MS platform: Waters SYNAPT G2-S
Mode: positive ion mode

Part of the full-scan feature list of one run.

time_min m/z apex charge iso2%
10.90 338.345 4.2e2 - -
10.90 327.218 4.0e2 - -
10.90 182.188 3.9e2 - -
10.90 284.237 3.7e2 - -
10.90 279.233 2.8e2 - -
10.90 355.212 2.6e2 - -
10.90 195.119 2.2e2 - -
10.90 167.138 2.1e2 - -
10.90 221.149 2.0e2 - -
10.95 107.079 4.3e2 - -
10.95 309.152 3.5e2 - -
10.95 187.145 3.3e2 - -
10.95 101.958 3.1e2 - -
10.95 213.107 2.5e2 - -
10.95 245.149 2.4e2 - -
10.95 345.210 1.9e2 - -
10.97 388.348 4.3e2 - -
10.97 291.138 4.2e2 - -
10.97 285.201 3.8e2 - -
10.97 195.097 3.6e2 - -
10.97 123.111 3.4e2 - -
10.97 395.218 3.3e2 - -
10.97 415.262 1.5e2 - -
11.00 87.997 4.6e2 - -
11.00 133.095 3.7e2 - -
11.00 301.139 3.3e2 - -
11.00 397.243 3.1e2 - -
11.00 453.186 2.2e2 - -
11.00 123.074 2.1e2 - -
11.00 351.222 1.8e2 - -
11.00 305.172 1.2e2 - -
11.03 145.095 3.6e2 - -
11.03 245.880 3.1e2 - -
11.03 251.199 3.0e2 - -
11.03 283.227 2.6e2 - -
11.03 524.211 1.4e2 - -
11.06 146.975 4.0e2 - -
11.06 233.077 3.7e2 - -
11.06 228.265 3.5e2 - -
11.06 289.182 3.2e2 - -
11.06 170.092 2.8e2 - -
11.06 125.101 2.3e2 - -
11.06 225.908 2.1e2 - -
11.06 242.886 2.0e2 - -
11.06 297.218 1.8e2 - -
11.06 489.219 1.7e2 - -
11.08 327.255 2.8e2 - -
11.08 647.206 2.5e2 - -
11.08 237.075 2.4e2 - -
11.10 387.280 3.7e2 - -
11.10 279.193 3.5e2 - -
11.10 88.995 3.3e2 - -
11.10 281.173 3.1e2 - -
11.10 121.095 3.0e2 - -
11.10 277.179 3.0e2 - -
11.10 124.950 2.9e2 - -
11.10 581.283 2.6e2 - -
11.10 191.101 2.5e2 - -
11.10 91.498 2.2e2 - -
11.10 125.089 1.7e2 - -
11.15 113.054 3.9e2 - -
11.15 267.196 3.1e2 - -
11.15 237.183 3.0e2 - -
11.15 175.143 2.6e2 - -
11.15 451.285 2.5e2 - -
11.15 248.862 2.5e2 - -
11.15 77.032 2.5e2 - -
11.15 223.108 2.4e2 - -
11.15 265.252 1.9e2 - -
11.15 142.983 1.9e2 - -
11.19 271.169 4.4e2 - -
11.19 116.968 1.7e2 - -
11.21 293.153 4.3e2 - -
11.21 365.208 3.5e2 - -
11.21 281.105 2.6e2 - -
11.21 189.161 2.3e2 - -
11.21 411.149 2.3e2 - -
11.25 399.158 2.6e2 - -
11.25 143.976 2.6e2 - -
11.25 132.050 2.4e2 - -
11.25 107.079 2.4e2 - -
11.25 187.107 1.6e2 - -
11.25 323.257 1.3e2 - -
11.28 215.886 3.6e2 - -
11.28 232.888 2.8e2 - -
11.28 181.118 2.3e2 - -
11.28 327.269 1.7e2 - -
11.28 125.077 1.4e2 - -
11.30 250.178 4.2e2 - -
11.30 436.354 3.7e2 - -
11.30 193.155 3.4e2 - -
11.30 125.957 3.1e2 - -
11.32 197.127 3.9e2 - -
11.32 261.183 3.3e2 - -
11.32 319.227 2.9e2 - -
11.32 269.191 2.4e2 - -
11.32 335.200 1.5e2 - -
11.36 1069.427 3.5e2 - -
11.36 356.303 2.0e2 - -
11.39 268.099 3.9e2 - -
11.39 213.107 2.8e2 - -
11.39 131.080 2.0e2 - -
11.39 230.140 1.2e2 - -
11.41 429.249 2.8e2 - -
11.41 237.219 2.6e2 - -
11.41 245.878 2.6e2 - -
11.41 265.215 2.1e2 - -
11.41 233.149 1.2e2 - -
11.43 143.953 4.6e2 - -
11.43 428.383 4.4e2 - -
11.43 117.953 4.2e2 - -
11.43 273.181 3.0e2 - -
11.43 223.167 2.7e2 - -
11.43 78.993 2.6e2 - -
11.43 251.124 2.5e2 - -
11.43 112.961 2.4e2 - -
11.43 219.210 2.2e2 - -
11.43 138.966 1.9e2 - -
11.45 119.079 3.9e2 - -
11.45 321.208 2.6e2 - -
11.45 199.130 2.3e2 - -
11.45 147.075 2.3e2 - -
11.45 111.962 2.0e2 - -
11.45 133.969 1.9e2 - -
11.48 427.288 4.3e2 - -
11.48 523.210 3.7e2 - -
11.48 365.211 3.4e2 - -
11.48 577.465 2.8e2 - -
11.48 398.168 2.7e2 - -
11.48 163.143 2.4e2 - -
11.48 240.092 2.3e2 - -
11.51 507.236 3.8e2 - -
11.51 329.211 3.5e2 - -
11.51 147.111 3.0e2 - -
11.51 194.137 2.7e2 - -
11.51 181.155 2.3e2 - -
11.51 221.186 2.0e2 - -
11.51 317.051 1.4e2 - -
11.53 358.372 3.8e2 - -
11.53 284.334 3.7e2 - -
11.53 181.105 3.7e2 - -
11.53 289.216 2.2e2 - -
11.53 113.065 2.0e2 - -
11.53 152.997 1.9e2 - -
11.59 505.194 4.4e2 - -
11.59 359.173 3.4e2 - -
11.59 425.335 2.5e2 - -
11.60 398.172 4.4e2 - -
11.60 251.089 3.3e2 - -
11.60 309.188 3.1e2 - -
11.60 295.203 3.0e2 - -
11.60 237.074 2.9e2 - -
11.60 327.198 2.8e2 - -
11.60 476.177 2.7e2 - -
11.60 324.197 2.1e2 - -
11.60 321.244 2.0e2 - -
11.62 337.109 4.7e2 - -
11.62 253.216 4.1e2 - -
11.62 192.143 3.4e2 - -
11.62 841.327 3.1e2 - -
11.62 158.092 3.0e2 - -
11.62 133.095 2.5e2 - -
11.62 83.079 2.0e2 - -
11.64 195.171 4.4e2 - -
11.64 465.247 3.9e2 - -
11.64 189.159 2.8e2 - -
11.64 124.950 2.2e2 - -
11.67 265.216 4.6e2 - -
11.67 137.036 4.0e2 - -
11.67 293.154 3.8e2 - -
11.67 179.103 2.9e2 - -
11.67 338.345 2.7e2 - -
11.67 413.224 2.6e2 - -
11.67 223.165 1.7e2 - -
11.71 117.064 4.4e2 - -
11.71 135.075 3.5e2 - -
11.71 194.114 2.9e2 - -
11.71 381.187 2.8e2 - -
11.71 101.958 2.8e2 - -
11.74 143.954 4.4e2 - -
11.74 145.095 2.9e2 - -
11.74 507.233 2.8e2 - -
11.74 341.200 2.7e2 - -
11.74 148.082 2.4e2 - -
11.74 219.136 2.2e2 - -
11.74 375.220 1.6e2 - -
11.80 556.474 4.7e2 - -
11.80 175.107 2.6e2 - -
11.80 311.197 2.5e2 - -
11.82 140.990 3.8e2 - -
11.82 100.503 3.0e2 - -
11.82 523.351 1.7e2 - -
11.86 372.316 3.1e2 - -
11.86 179.030 3.0e2 - -
11.86 217.193 2.8e2 - -
11.86 250.860 2.7e2 - -
11.86 309.184 2.0e2 - -
11.86 567.322 2.0e2 - -
11.89 356.304 3.6e2 - -
11.89 744.482 3.4e2 - -
